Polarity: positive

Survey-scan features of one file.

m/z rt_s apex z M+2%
465.090 328 7.6e2 - -
141.958 328 8.0e1 - -
145.954 332 8.3e1 - -
297.079 333 2.8e1 - -
111.018 334 1.1e2 - -
112.015 334 4.7e1 - -
125.965 337 4.2e1 - -
130.966 338 3.5e1 - -
112.956 339 2.8e1 - -
100.959 339 2.6e1 - -
125.963 340 3.5e1 - -
186.955 343 4.7e1 - -
603.274 345 8.5e1 - -
777.329 345 5.5e1 - -
112.014 345 5.0e1 - -
186.983 346 3.7e1 - -
114.964 347 3.2e1 - -
128.952 348 3.5e1 - -
191.144 352 4.9e1 - -
135.970 352 3.4e1 - -
140.990 353 7.1e1 - -
187.926 354 3.3e1 - -
142.992 356 2.6e1 - -
100.958 358 2.9e1 - -
186.954 359 5.0e1 - -
547.136 359 3.4e1 - -
140.990 361 7.3e1 - -
355.113 363 5.9e1 - -
114.970 363 2.7e1 - -
236.110 364 1.6e2 - -
536.036 364 1.4e2 - -
141.959 368 8.7e1 - -
112.959 368 2.7e1 - -
543.195 371 6.0e1 - -
187.925 371 3.2e1 - -
111.018 372 1.1e2 - -
112.016 372 6.0e1 - -
142.988 372 3.1e1 - -
114.964 372 3.0e1 - -
119.958 372 2.6e1 - -
